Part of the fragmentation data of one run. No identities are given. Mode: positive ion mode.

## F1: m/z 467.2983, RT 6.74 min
strong (>30%): 467.2976
medium (5-30%): 465.2796
weak (<5%): 369.1906

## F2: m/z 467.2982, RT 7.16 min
strong (>30%): 467.2990
medium (5-30%): 465.2767

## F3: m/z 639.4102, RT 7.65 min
strong (>30%): 639.4059
medium (5-30%): 99.0442 448.2516

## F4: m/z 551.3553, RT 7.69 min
strong (>30%): 551.3563
medium (5-30%): 550.6292 551.6363

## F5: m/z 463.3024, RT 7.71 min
strong (>30%): 463.3027
medium (5-30%): 165.0915 177.0908 345.2353
weak (<5%): 109.1010 461.3373

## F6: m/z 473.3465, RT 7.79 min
strong (>30%): 473.3444
medium (5-30%): 140.0375 470.2987

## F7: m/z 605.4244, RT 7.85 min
strong (>30%): 605.4257
weak (<5%): 317.2068

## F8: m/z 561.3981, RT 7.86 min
strong (>30%): 561.3972
weak (<5%): 282.2770 310.3109 343.2277

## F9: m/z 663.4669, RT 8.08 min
strong (>30%): 663.4641
medium (5-30%): 311.2947 343.2228 345.2375
weak (<5%): 164.9294 344.2230 622.0385

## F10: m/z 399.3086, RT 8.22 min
strong (>30%): 311.2961 399.3069
medium (5-30%): 109.1001 312.3008 343.2216

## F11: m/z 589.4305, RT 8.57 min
strong (>30%): 587.5469 589.4297
medium (5-30%): 343.2234
weak (<5%): 519.2586

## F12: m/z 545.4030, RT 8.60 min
strong (>30%): 545.4025
weak (<5%): 206.8944

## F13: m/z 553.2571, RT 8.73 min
strong (>30%): 550.6297 551.6334 553.2546
weak (<5%): 80.9517 184.8880 298.3433 311.2968 471.3676 551.3585

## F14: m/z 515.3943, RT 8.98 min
strong (>30%): 515.3917
medium (5-30%): 80.9483 256.2630 257.2597 512.5026
weak (<5%): 184.8899 283.2609 284.2671

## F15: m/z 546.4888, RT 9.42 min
strong (>30%): 546.4852
medium (5-30%): 95.0877 184.8875 298.3506 528.4725 529.4724

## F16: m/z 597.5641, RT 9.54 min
strong (>30%): 597.5637
medium (5-30%): 123.0406 137.0575 179.0694 184.8904 281.1425 283.1187 283.2630 295.1560 409.1816 579.5416 580.5552 595.3400 595.3905

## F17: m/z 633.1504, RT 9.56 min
strong (>30%): 633.1490
weak (<5%): 209.0757 223.0628 242.8511 267.1204 281.0496 282.0545 285.0055 287.0072 299.0645 355.0704 356.0742 357.0733 631.4460

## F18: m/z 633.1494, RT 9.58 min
strong (>30%): 633.1505
weak (<5%): 73.0478 184.8904 224.0646 225.0633 266.9996 287.0078 299.0669 301.0619 311.2939 355.0701 356.0699 357.0682 359.0283

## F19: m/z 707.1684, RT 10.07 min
strong (>30%): 707.1699
weak (<5%): 184.8858 223.0657 224.0647 225.0603 285.0103 299.0638 341.0210 355.0726 357.0681 359.0291 361.0287 373.1053 431.0977

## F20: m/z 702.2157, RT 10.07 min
strong (>30%): 223.0640 225.0436 285.0114 299.0642 341.0194 355.0704 356.0739 359.0303 360.0276 371.1003
medium (5-30%): 167.0558 281.0522 429.0896 445.1227

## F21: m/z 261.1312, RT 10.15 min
strong (>30%): 261.1311
medium (5-30%): 161.0967
weak (<5%): 220.1699

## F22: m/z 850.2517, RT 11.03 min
strong (>30%): 355.0699 356.0714 359.0301 371.1017
medium (5-30%): 223.0634 266.9982 281.0525 285.0078 299.0639 341.0154 357.0660 358.0722 429.0912 445.1223

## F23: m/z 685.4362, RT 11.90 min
strong (>30%): 685.4357

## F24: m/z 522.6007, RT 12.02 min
strong (>30%): 522.5980
medium (5-30%): 158.9629 519.3622
weak (<5%): 181.0815 209.0773 216.9225 226.9516 237.1053 251.1258 270.3158 295.1531 307.1166 307.1533 465.2386

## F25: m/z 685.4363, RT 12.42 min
strong (>30%): 685.4368
medium (5-30%): 137.0587 158.9636 181.0853 209.0781 226.9522 683.4269
weak (<5%): 123.0388 197.0788 216.9234 218.9224 283.1165 683.3134

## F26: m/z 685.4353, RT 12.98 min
strong (>30%): 685.4330
medium (5-30%): 90.9754 132.9882 181.0821 216.9196 226.9530 270.9713 295.1496 683.4346
weak (<5%): 177.0890 327.1389

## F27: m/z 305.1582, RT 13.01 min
strong (>30%): 305.1574
medium (5-30%): 80.9482 303.1436
weak (<5%): 170.9637 303.1917

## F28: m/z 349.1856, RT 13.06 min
strong (>30%): 349.1851
medium (5-30%): 291.1571 347.1709
weak (<5%): 80.9483 123.0429 235.0921

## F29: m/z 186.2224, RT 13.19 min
strong (>30%): 116.9723 118.9675 126.9680
medium (5-30%): 84.9464 98.9618 100.9572 114.9569 115.9643 117.9791 127.9755 128.9633 148.9621 150.9577
weak (<5%): 99.9696

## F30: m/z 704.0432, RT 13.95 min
strong (>30%): 644.0118
medium (5-30%): 645.0189
weak (<5%): 643.8477

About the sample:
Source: Homo sapiens
Acquired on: maXis
Preparation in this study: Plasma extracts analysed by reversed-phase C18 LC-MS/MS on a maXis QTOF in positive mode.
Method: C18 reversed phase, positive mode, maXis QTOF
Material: blood plasma
Title: ONR - Human-Plasma - QTOF
Repository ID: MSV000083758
